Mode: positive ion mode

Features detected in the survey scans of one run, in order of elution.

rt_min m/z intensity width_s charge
5.15 393.207 3.5e1 3 -
5.15 804.281 1.1e1 6 -
5.16 182.978 1.2e1 7 -
5.17 336.193 2.7e1 4 -
5.18 156.974 1.0e1 5 -
5.18 145.930 7.1e0 5 -
5.18 111.021 3.5e1 11 -
5.18 115.972 1.1e1 8 -
5.18 102.096 1.0e1 6 -
5.19 655.190 2.1e1 3 -
5.19 143.960 7.1e0 4 -
5.20 327.129 1.7e1 3 -
5.20 100.509 1.0e1 9 -
5.22 351.078 1.9e1 4 -
5.22 191.146 1.6e1 3 -
5.23 550.252 2.4e1 8 -
5.23 145.943 9.1e0 3 -
5.25 891.196 4.5e1 2 -
5.25 112.016 1.8e1 4 -
5.26 899.170 1.1e1 3 -
5.27 589.073 2.1e1 4 -
5.27 172.002 9.1e0 6 -
5.28 523.263 1.6e1 5 -
5.29 1284.762 1.4e1 3 -
5.29 1530.325 3.9e1 4 1
5.29 633.087 3.1e1 5 -
5.29 493.666 1.9e1 4 -
5.29 1478.396 1.5e1 2 -
5.30 757.201 4.6e1 5 -
5.30 525.130 4.1e1 4 -
5.30 590.087 2.2e1 4 -
5.30 497.346 1.2e1 4 -
5.31 999.251 2.7e1 3 -
5.33 186.962 2.5e1 4 -
5.33 114.971 6.1e0 3 -
5.34 799.183 2.7e1 5 -
5.34 508.129 2.1e1 5 -
5.34 817.084 8.1e0 3 -
5.34 1080.614 5.3e0 4 -
5.35 266.067 3.0e1 4 -
5.35 133.104 1.3e1 3 -
5.36 149.136 2.7e1 3 -
5.36 115.966 1.3e1 13 -
5.38 771.211 2.6e1 4 -
5.38 783.143 1.7e1 3 -
5.38 313.094 5.1e0 4 -
5.39 741.217 1.7e1 3 -
5.40 835.271 4.3e1 4 -
5.40 171.998 1.0e1 5 -
5.42 186.959 2.9e1 6 -
5.43 158.007 1.8e1 16 -
5.43 100.513 1.0e1 9 -
5.44 775.235 2.1e1 4 -
5.45 159.974 6.1e0 4 -
5.45 113.017 5.1e0 4 -
5.46 491.127 3.1e1 3 -
5.46 143.961 1.1e1 6 -
5.46 1008.809 8.1e0 4 -
5.47 115.963 8.1e0 4 -
5.48 110.021 2.2e1 5 -
5.48 823.238 8.1e0 4 -
5.49 111.522 1.0e1 6 -
5.50 510.141 9.6e0 3 -
5.51 771.229 4.7e1 5 -
5.51 671.208 4.1e1 4 -
5.51 514.156 3.8e1 3 -
5.51 747.220 1.8e1 4 -
5.52 711.199 1.9e1 4 -
5.52 520.251 6.6e0 5 -
5.53 790.150 2.2e1 4 -
5.53 169.988 1.4e1 3 -
5.53 767.219 7.7e0 4 -
5.54 130.012 7.1e0 6 -
5.55 715.208 3.8e1 3 -
5.56 111.024 3.6e1 5 -
5.56 802.236 3.2e1 4 -
5.56 111.986 2.2e1 11 -
5.56 100.509 1.2e1 5 -
5.56 557.170 3.4e1 4 -
5.56 317.259 3.1e1 3 -
5.56 558.171 2.2e1 3 -
5.56 271.194 2.1e1 4 -
5.57 595.309 3.2e1 4 -
5.57 285.176 1.6e1 5 -
5.60 211.100 1.4e1 4 -
5.61 493.147 4.5e1 4 -
5.61 241.883 8.1e0 4 -
5.62 468.238 3.7e1 3 -
5.63 563.296 2.6e1 5 -
5.63 759.211 7.1e0 4 -
5.64 519.267 1.8e1 4 -
5.64 158.002 1.6e1 6 -
5.64 110.021 1.5e1 6 -
5.65 600.308 2.6e1 2 -
5.66 771.261 4.5e1 3 -
5.67 551.153 1.2e1 3 -
5.69 159.966 1.3e1 9 -
5.69 804.244 1.1e1 2 -
5.69 114.979 7.7e0 7 -
5.70 741.215 2.8e1 4 -
5.70 765.240 1.0e1 4 -
5.71 671.211 2.0e1 6 -
5.71 711.212 1.8e1 4 -
5.72 177.055 9.1e0 5 -
5.73 772.226 4.0e1 4 -
5.74 115.964 1.1e1 5 -
5.75 483.223 6.1e0 4 -
5.77 456.249 1.1e1 4 -
5.78 115.968 1.5e1 12 -
5.78 581.160 1.3e1 3 -
5.79 100.511 1.5e1 7 -
5.80 433.251 1.2e1 3 -
5.81 186.961 3.3e1 4 -
5.82 219.103 3.1e1 3 -
5.82 720.240 1.4e1 3 -
5.82 984.297 1.1e1 3 -
5.82 671.173 8.1e0 3 -
5.83 141.963 4.9e1 46 -
5.84 759.226 2.4e1 5 -
5.88 250.989 1.0e1 2 -
5.89 329.990 4.9e1 2 -
5.89 139.042 4.6e1 5 -
5.89 121.028 3.1e1 4 -
5.89 278.989 1.6e1 4 -
5.90 158.001 1.8e1 5 -
5.92 1429.420 1.3e1 5 -
5.93 659.213 1.4e1 4 -
5.93 1027.346 1.4e1 5 -
5.93 102.013 7.7e0 4 -
5.94 110.018 1.7e1 6 -
5.94 182.978 1.4e1 3 -
5.96 112.019 3.0e1 14 -
5.97 687.201 2.9e1 4 -
5.97 158.006 1.2e1 5 -
5.97 1486.421 6.1e0 6 -
5.98 685.191 1.2e1 4 -
5.98 1209.839 1.0e1 5 -
5.98 114.976 1.0e1 4 -
5.99 111.987 2.0e1 8 -
6.00 110.021 1.7e1 11 -
6.02 701.228 1.8e1 5 -
6.02 115.966 1.3e1 5 -
6.02 169.976 1.1e1 5 -
6.03 700.203 4.5e1 2 -
6.05 997.291 1.0e1 3 -
6.05 775.221 4.3e1 5 -
6.06 184.978 9.3e0 4 -
6.08 331.080 3.0e1 6 -
6.09 209.083 7.1e0 3 -
6.11 671.204 3.6e1 5 -
6.11 829.284 1.1e1 2 -
6.11 1461.677 2.1e1 4 -
6.11 115.967 1.5e1 7 -
6.11 114.971 1.2e1 4 -
6.12 171.999 1.6e1 3 -
6.12 824.348 6.1e0 5 -
6.16 169.978 1.2e1 7 -
6.18 139.985 1.1e1 9 -
6.19 478.161 1.2e1 5 -
6.20 115.970 1.6e1 5 -
6.22 823.357 1.8e1 4 -
6.22 159.959 8.1e0 3 -
6.22 186.960 4.2e1 12 -
6.23 141.962 4.4e1 18 -
6.23 177.060 1.1e1 5 -
6.25 112.962 1.0e1 7 -
6.25 102.018 5.5e0 4 -
6.26 331.083 3.0e1 4 -
6.27 316.161 2.6e1 4 -
6.27 599.182 1.1e1 4 -
6.27 172.000 1.0e1 6 -
6.27 771.264 6.1e0 4 -
6.28 114.973 9.1e0 3 -
6.29 111.524 6.1e0 10 -
6.30 481.325 4.5e1 6 -
6.30 197.159 2.8e1 6 -
6.30 399.209 2.8e1 4 -
6.30 428.152 1.0e1 5 -
6.31 241.893 5.1e0 3 -
6.32 422.274 1.0e1 3 -
6.33 714.304 2.7e1 3 -
6.33 612.162 1.5e1 4 -
6.33 463.306 1.1e1 4 -
6.34 169.982 1.7e1 7 -
6.34 457.126 1.7e1 4 -
6.34 112.965 1.5e1 3 -
6.35 186.962 3.8e1 11 -
6.35 442.274 2.3e1 4 -
6.37 1539.493 2.0e1 4 -
6.37 670.167 1.3e1 4 -
6.37 113.016 5.1e0 6 -
6.38 177.059 3.6e1 5 -
6.38 817.211 3.5e1 6 -
6.38 281.233 3.0e1 4 -
6.38 130.013 7.1e0 3 -
6.38 810.278 4.7e1 6 -
6.38 1579.467 4.1e1 4 -
6.38 806.698 2.6e1 4 -
6.38 1540.464 1.7e1 3 -
6.38 1335.447 1.4e1 2 -
6.39 417.085 2.4e1 3 -
6.39 833.177 2.2e1 4 -
6.39 1574.500 1.9e1 4 1
6.39 765.079 1.1e1 4 -
6.40 255.216 3.3e1 5 -
6.40 418.082 2.5e1 4 -
6.40 548.302 2.3e1 5 -
6.40 149.137 8.1e0 5 -
6.41 145.936 1.1e1 6 -
6.42 818.237 1.3e1 6 -
6.42 299.246 1.1e1 6 -
6.42 114.971 1.1e1 4 -
6.44 729.208 4.7e1 3 -
6.44 195.141 1.7e1 5 -
6.46 112.519 6.1e0 4 -
6.47 158.007 1.8e1 27 -
6.47 100.512 1.7e1 8 -
6.47 156.973 1.3e1 5 -
6.47 111.989 1.3e1 5 -
6.47 130.009 8.1e0 7 -
6.48 110.018 1.6e1 3 -
6.49 112.963 1.6e1 8 -
6.49 115.967 2.2e1 13 -
6.49 111.522 8.1e0 7 -
6.50 1023.552 5.1e0 3 -
6.51 184.982 9.3e0 6 -
6.51 149.951 8.7e0 4 -
6.52 110.524 5.1e0 4 -
6.53 145.938 1.1e1 7 -
6.54 159.969 1.9e1 8 -
6.54 139.989 1.5e1 7 -
6.58 171.995 1.9e1 7 -
6.59 186.960 4.7e1 8 -
6.60 271.212 1.7e1 5 -
6.60 729.397 1.6e1 3 -
6.60 115.967 1.5e1 4 -
6.64 130.010 7.4e0 4 -
6.66 154.994 1.9e1 6 -
6.67 1461.627 2.1e1 3 -
6.72 186.959 3.9e1 4 -
6.72 112.960 2.0e1 9 -
6.72 804.230 9.1e0 4 -
6.74 821.251 1.5e1 4 -
6.75 141.961 3.7e1 4 -
6.75 143.966 9.1e0 4 -
6.75 100.011 6.1e0 3 -
6.77 111.988 2.0e1 4 -
6.77 139.988 1.5e1 4 -
6.78 172.000 1.1e1 7 -
6.78 112.522 6.5e0 8 -
6.78 113.018 5.1e0 11 -
6.81 141.962 3.9e1 6 -
6.81 493.131 7.1e0 5 -
6.82 1705.269 7.2e0 4 -
6.82 159.972 1.5e1 5 -
6.82 127.964 6.1e0 3 -
6.83 186.963 4.6e1 22 -
6.83 111.982 1.8e1 3 -
6.83 143.959 1.2e1 6 -
6.84 110.526 6.4e0 2 -
6.84 140.997 6.1e0 4 -
6.86 114.971 8.1e0 6 -
6.86 102.095 7.1e0 5 -
6.86 149.955 7.1e0 4 -
6.88 142.967 7.1e0 5 -
6.89 115.965 1.6e1 10 -
6.91 113.013 5.2e0 6 -
6.96 558.155 8.2e0 3 -
6.97 631.146 9.1e0 4 -
6.98 143.960 1.3e1 2 -
6.98 159.965 1.3e1 3 -
6.99 111.520 8.1e0 6 -
7.01 112.958 1.2e1 3 -
7.01 113.020 7.1e0 9 -
7.04 186.964 3.9e1 5 -
7.04 330.084 1.3e1 5 -
7.04 102.018 8.1e0 6 -
7.04 303.889 5.1e0 6 -
7.04 111.985 2.1e1 14 -
7.04 115.970 1.7e1 11 -
7.04 602.348 7.2e0 5 -
7.05 111.982 1.9e1 6 -
7.07 114.972 1.5e1 4 -
7.07 159.965 1.0e1 5 -
7.10 186.959 4.1e1 3 -
7.10 645.305 1.6e1 7 -
7.10 111.521 1.1e1 10 -
7.10 115.966 9.1e0 4 -
7.12 159.119 2.7e1 5 -
7.12 267.072 2.7e1 6 -
7.12 177.127 2.2e1 4 -
7.12 708.388 2.0e1 6 -
7.12 102.093 7.1e0 5 -
7.12 155.012 6.1e0 4 -
7.13 365.148 4.2e1 5 -
7.13 715.399 3.3e1 5 -
7.13 505.359 2.2e1 3 -
7.13 196.149 1.6e1 3 -
7.13 171.107 9.1e0 6 -
7.13 150.141 8.1e0 5 -
7.14 385.157 4.8e1 7 -
7.14 307.086 4.4e1 3 -
7.14 213.153 3.3e1 5 -
7.15 133.112 1.7e1 4 -
7.15 265.221 8.1e0 4 -
7.15 112.965 1.3e1 3 -
7.15 347.271 6.1e0 3 -
7.16 163.047 1.6e1 5 -
7.17 598.332 1.2e1 4 -
7.17 295.226 1.1e1 5 -
7.18 675.245 1.8e1 7 -
7.19 114.974 1.1e1 5 -
7.19 184.981 7.4e0 4 -
7.20 111.989 1.6e1 4 -
7.21 113.020 6.1e0 4 -
7.21 100.507 1.4e1 3 -
7.22 112.959 1.3e1 4 -
7.23 184.988 1.3e1 4 -
7.25 112.020 3.5e1 14 -
7.25 169.978 1.9e1 6 -
7.25 156.965 8.9e0 7 -
7.26 143.964 7.1e0 4 -
7.26 131.978 5.5e0 5 -
7.26 117.937 9.1e0 2 -
7.26 130.018 8.1e0 4 -
7.28 112.018 3.5e1 51 -
7.28 297.227 1.2e1 3 -
7.29 114.974 1.5e1 4 -
7.30 158.002 1.6e1 5 -
7.30 102.013 9.1e0 4 -
7.30 149.958 8.1e0 6 -
7.31 186.961 4.6e1 3 -
7.31 182.990 1.3e1 7 -
7.32 115.968 1.7e1 14 -
7.33 126.962 7.1e0 4 -
7.34 111.522 1.7e1 4 -
7.34 101.010 5.1e0 5 -
7.35 331.089 1.0e1 7 -
7.35 303.879 6.1e0 3 -
7.37 141.961 4.2e1 7 -
7.37 111.984 2.0e1 7 -
7.37 127.040 9.4e0 3 -
7.39 111.988 2.4e1 6 -
7.39 102.090 7.1e0 4 -
7.40 114.975 1.5e1 6 -
7.41 158.008 1.5e1 3 -
7.43 141.964 4.6e1 13 -
7.43 143.962 1.2e1 4 -
7.43 117.956 8.2e0 4 -
7.44 186.963 4.0e1 4 -
7.44 100.512 1.8e1 13 -
7.46 473.140 5.2e0 3 -
7.47 165.989 7.1e0 3 -
7.48 323.089 4.7e1 7 -
7.48 111.982 1.6e1 3 -
7.48 172.002 1.4e1 4 -
7.48 287.069 8.1e0 4 -
7.48 114.967 8.0e0 4 -
7.49 238.067 3.0e1 5 -
7.49 111.522 1.2e1 6 -
7.50 128.956 4.4e1 19 -
7.51 110.021 2.4e1 4 -
7.52 331.082 5.1e0 5 -
7.53 156.972 1.3e1 4 -
7.53 267.068 2.5e1 3 -
7.53 615.319 1.8e1 4 -
7.53 425.175 8.1e0 4 -
7.54 159.123 3.9e1 6 -
7.54 683.476 2.5e1 3 -
7.54 713.422 1.8e1 4 -
7.54 100.509 1.5e1 12 -
7.54 325.113 1.2e1 4 -
7.54 1462.175 5.3e0 7 -
7.55 718.424 4.9e1 4 -
7.55 147.122 3.3e1 4 -
7.55 362.302 3.1e1 6 -
7.55 367.167 2.8e1 5 -
7.55 171.103 2.2e1 3 -
7.55 489.352 1.9e1 4 -
7.55 123.115 8.1e0 8 -
7.56 507.380 3.2e1 5 -
7.56 369.202 2.7e1 3 -
7.56 712.432 2.1e1 4 -
7.56 125.100 1.3e1 8 -
7.56 684.501 1.2e1 2 -
7.56 193.127 9.1e0 4 -
7.56 135.087 7.1e0 5 -
7.57 267.074 4.1e1 3 -
7.57 259.217 1.5e1 3 -
7.57 161.128 1.2e1 3 -
7.57 736.404 8.1e0 5 -
7.57 117.074 8.1e0 6 -
7.57 305.105 7.2e0 3 -
7.57 119.092 6.6e0 3 -
7.57 130.010 5.7e0 6 -
7.58 376.318 2.8e1 4 -
7.58 135.123 2.2e1 5 -
7.58 112.959 9.9e0 7 -
7.58 114.972 6.1e0 7 -
7.59 143.960 1.0e1 5 -
